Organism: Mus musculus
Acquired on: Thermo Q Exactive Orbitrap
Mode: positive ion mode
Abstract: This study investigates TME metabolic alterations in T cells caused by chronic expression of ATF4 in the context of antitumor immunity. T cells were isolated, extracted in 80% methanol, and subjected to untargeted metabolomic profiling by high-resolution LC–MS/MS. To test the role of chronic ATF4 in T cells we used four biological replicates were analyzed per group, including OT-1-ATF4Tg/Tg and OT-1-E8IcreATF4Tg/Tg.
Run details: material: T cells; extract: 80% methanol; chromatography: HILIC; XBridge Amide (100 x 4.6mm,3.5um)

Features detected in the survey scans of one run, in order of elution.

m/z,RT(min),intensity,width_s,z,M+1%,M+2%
146.1708,16.80,3.2e4,15,-,-,-
140.0703,16.80,3.1e4,24,-,-,-
202.1435,16.85,3.6e4,99,-,-,-
144.9819,16.85,2.9e4,10,-,-,-
74.0964,16.91,7.1e5,45,-,-,-
333.0329,16.91,2.8e4,17,-,-,-
197.1007,16.94,1.7e5,37,-,-,-
228.1340,16.94,5.9e4,340,-,-,-
295.0771,16.94,3.8e4,17,-,-,-
210.1235,16.94,3.2e4,216,-,-,-
219.0825,16.94,3.2e4,24,-,-,-
210.1962,16.94,3.0e4,35,-,-,-
186.1236,16.97,4.9e4,50,-,-,-
140.1067,16.97,3.4e4,47,-,-,-
133.0969,16.99,1.5e5,47,-,-,-
132.1196,16.99,1.3e5,34,-,-,-
176.1159,16.99,5.3e4,34,-,-,-
119.0896,17.02,8.5e5,22,-,-,-
213.0746,17.02,9.8e4,45,-,-,-
235.0565,17.02,5.0e4,34,-,-,-
118.1007,17.02,3.7e4,88,-,-,-
187.1263,17.05,8.1e4,343,-,-,-
200.1391,17.05,4.0e4,87,-,-,-
272.1852,17.05,4.0e4,175,-,-,-
74.0964,17.08,8.1e5,42,-,-,-
173.0782,17.08,2.9e4,8,-,-,-
272.1501,17.11,2.8e4,29,-,-,-
114.1278,17.13,3.1e4,10,-,-,-
180.0765,17.13,3.0e4,25,-,-,-
211.1075,17.16,3.8e4,221,-,-,-
357.2489,17.19,2.0e5,27,1,19,-
150.0758,17.19,3.8e4,52,-,-,-
183.0764,17.19,3.1e4,29,-,-,-
154.0609,17.19,2.8e4,44,-,-,-
166.0803,17.22,4.7e4,12,-,-,-
168.0654,17.22,3.5e4,25,-,-,-
61.0480,17.22,2.8e4,30,-,-,-
394.2881,17.25,2.8e4,8,-,-,-
161.0918,17.27,8.4e4,402,-,-,-
179.1285,17.27,6.2e4,8,-,-,-
218.8596,17.27,2.9e4,51,-,-,-
125.0425,17.27,2.9e4,72,-,-,-
231.2177,17.27,2.8e4,56,-,-,-
132.1060,17.30,6.4e5,150,-,-,-
161.1283,17.30,1.6e5,20,-,-,-
118.0897,17.30,1.4e5,155,-,-,-
132.1132,17.30,9.0e4,44,-,-,-
132.0966,17.33,6.0e5,45,-,-,-
118.0820,17.33,1.4e5,42,-,-,-
229.1001,17.33,3.0e4,120,-,-,-
174.0759,17.33,2.8e4,15,-,-,-
133.0792,17.36,5.1e4,74,-,-,-
152.8883,17.36,2.9e4,77,-,-,-
278.8804,17.39,3.4e4,106,-,-,-
132.0897,17.41,9.6e4,19,-,-,-
242.1746,17.41,3.4e4,116,-,-,-
121.0687,17.41,3.1e4,30,-,-,-
132.0847,17.44,1.2e5,39,-,-,-
185.0920,17.44,9.6e4,408,-,-,-
309.1650,17.44,5.0e4,67,-,-,-
192.1016,17.44,3.2e4,42,-,-,-
434.3116,17.44,3.1e4,39,-,-,-
132.1187,17.47,1.4e5,17,-,-,-
171.0761,17.47,5.9e4,77,-,-,-
132.0660,17.50,2.0e5,184,-,-,-
212.1027,17.50,1.7e5,409,-,-,-
189.1595,17.50,1.3e5,54,-,-,-
158.0809,17.50,7.4e4,398,-,-,-
243.1576,17.53,7.2e4,20,-,-,-
148.0870,17.53,3.1e4,57,-,-,-
150.0757,17.55,3.9e4,30,-,-,-
214.1336,17.55,3.7e4,181,-,-,-
132.0972,17.58,5.8e5,54,-,-,-
369.2488,17.58,3.6e5,22,1,17,-
160.9013,17.58,1.5e5,335,-,-,-
294.8543,17.58,3.4e4,69,-,-,-
118.0819,17.67,1.3e5,62,-,-,-
132.1244,17.67,5.0e4,76,-,-,-
132.0968,17.70,5.7e5,66,-,-,-
128.0707,17.70,5.5e5,116,-,-,-
185.1283,17.70,2.3e5,37,-,-,-
118.0827,17.70,1.4e5,30,-,-,-
143.0814,17.70,1.1e5,490,-,-,-
139.0972,17.70,5.5e4,17,-,-,-
146.1710,17.70,5.0e4,39,-,-,-
166.0932,17.70,4.8e4,8,-,-,-
217.1544,17.70,3.7e4,237,-,-,-
151.6254,17.70,3.5e4,32,-,-,-
394.2879,17.70,2.8e4,15,-,-,-
129.1023,17.72,8.4e5,61,-,-,-
198.0870,17.72,5.3e4,342,-,-,-
212.8515,17.72,3.3e4,59,-,-,-
98.0600,17.72,2.9e4,35,-,-,-
67.0292,17.75,3.0e4,189,-,-,-
132.1196,17.78,1.4e5,39,-,-,-
132.0846,17.78,1.3e5,40,-,-,-
214.1183,17.78,3.8e4,249,-,-,-
114.0550,17.78,3.1e4,156,-,-,-
198.2089,17.92,5.7e5,15,2,29,-
124.0393,17.92,3.3e5,403,-,-,-
156.0767,17.92,2.2e5,505,-,-,-
176.8750,17.92,5.1e4,142,-,-,-
202.1436,17.92,3.1e4,22,-,-,-
133.0990,17.95,2.3e5,140,-,-,-
132.0886,17.95,5.8e4,17,-,-,-
137.0648,17.95,3.2e4,173,-,-,-
132.1185,17.98,1.1e5,12,-,-,-
139.0970,17.98,5.2e4,15,-,-,-
431.3868,17.98,5.0e4,191,-,-,-
228.1704,17.98,3.5e4,198,-,-,-
154.1588,18.06,2.9e4,24,-,-,-
105.0423,18.09,8.1e5,12,-,-,-
206.0551,18.09,9.0e4,69,-,-,-
132.1425,18.09,6.6e4,22,-,-,-
154.0609,18.09,3.1e4,147,-,-,-
193.0971,18.09,3.0e4,13,-,-,-
139.0970,18.12,5.3e4,15,-,-,-
183.1239,18.17,3.0e4,162,-,-,-
187.1076,18.20,4.9e4,394,-,-,-
119.0896,18.29,7.8e5,7,-,-,-
159.1682,18.29,5.9e4,225,-,-,-
83.0628,18.29,3.1e4,10,-,-,-
166.0934,18.31,4.2e4,44,-,-,-
230.1578,18.31,3.4e4,42,-,-,-
118.0723,18.31,3.0e4,15,-,-,-
94.9296,18.34,7.2e4,353,-,-,-
184.1331,18.34,3.0e4,56,-,-,-
212.1642,18.37,3.1e4,29,-,-,-
158.1650,18.40,6.3e5,265,-,-,-
155.0814,18.40,9.3e4,563,-,-,-
395.4100,18.40,8.6e4,177,-,-,-
139.0972,18.40,6.5e4,41,-,-,-
99.0553,18.40,5.9e4,459,-,-,-
108.0682,18.40,2.8e4,134,-,-,-
286.2484,18.43,3.4e4,171,-,-,-
259.2489,18.43,3.2e4,61,-,-,-
196.1807,18.43,3.0e4,54,-,-,-
182.1287,18.45,3.0e4,25,-,-,-
192.1594,18.45,2.8e4,20,-,-,-
222.0289,18.48,8.1e4,76,-,-,-
222.1122,18.48,7.0e4,480,-,-,-
236.1391,18.48,5.5e4,36,-,-,-
272.1502,18.48,2.9e4,51,-,-,-
167.0814,18.51,6.3e4,210,-,-,-
176.1392,18.51,5.4e4,139,-,-,-
133.0793,18.51,3.7e4,119,-,-,-
290.2068,18.51,2.8e4,68,-,-,-
246.1330,18.54,2.8e4,46,-,-,-
90.0913,18.57,5.5e5,256,-,-,-
132.0830,18.57,1.2e5,7,-,-,-
132.1177,18.57,1.0e5,15,-,-,-
146.1710,18.59,5.7e4,41,-,-,-
83.0628,18.59,3.4e4,32,-,-,-
132.0974,18.65,4.4e5,66,-,-,-
118.0821,18.68,1.2e5,51,-,-,-
132.0846,18.68,1.1e5,19,-,-,-
132.1219,18.68,1.0e5,20,-,-,-
165.1134,18.68,3.7e4,144,-,-,-
198.1487,18.68,3.5e4,108,-,-,-
152.1067,18.68,3.3e4,107,-,-,-
168.0654,18.68,3.0e4,156,-,-,-
194.1286,18.68,2.8e4,15,-,-,-
164.1281,18.68,2.8e4,20,-,-,-
88.0757,18.71,7.4e5,91,-,-,-
148.0968,18.71,9.3e4,434,-,-,-
190.0973,18.71,4.8e4,210,-,-,-
132.1426,18.71,3.7e4,25,-,-,-
250.1547,18.76,2.8e4,36,-,-,-
137.0648,18.82,3.1e4,10,-,-,-
154.1589,18.85,3.2e4,61,-,-,-
119.0896,18.88,8.3e5,36,-,-,-
176.1029,18.88,4.9e4,205,-,-,-
171.1854,18.91,2.0e5,68,-,-,-
212.8515,18.91,3.3e4,144,-,-,-
132.0970,18.93,4.6e5,29,-,-,-
135.0846,18.99,5.7e4,377,-,-,-
132.1163,18.99,4.0e4,7,-,-,-
230.1579,18.99,2.9e4,42,-,-,-
132.1238,19.02,4.1e4,12,-,-,-
172.1888,19.02,2.9e4,49,-,-,-
133.1073,19.08,1.2e5,10,-,-,-
103.0865,19.08,5.3e4,411,-,-,-
166.0934,19.10,3.4e4,30,-,-,-
175.1230,19.13,2.8e4,59,-,-,-
132.0826,19.16,5.6e4,20,-,-,-
257.2334,19.16,4.1e4,53,-,-,-
168.1131,19.16,3.3e4,63,-,-,-
230.1495,19.16,3.2e4,41,-,-,-
166.0804,19.16,2.8e4,25,-,-,-
146.1595,19.22,3.9e4,8,-,-,-
118.0932,19.22,3.2e4,29,-,-,-
191.0813,19.24,3.0e4,8,-,-,-
164.1281,19.24,2.9e4,14,-,-,-
133.0991,19.27,1.9e5,41,-,-,-
132.0908,19.30,9.5e4,17,-,-,-
132.1427,19.30,4.1e4,46,-,-,-
132.0970,19.33,4.1e5,30,-,-,-
119.0896,19.36,7.7e5,97,-,-,-
118.0819,19.36,1.0e5,22,-,-,-
132.1166,19.36,4.4e4,14,-,-,-
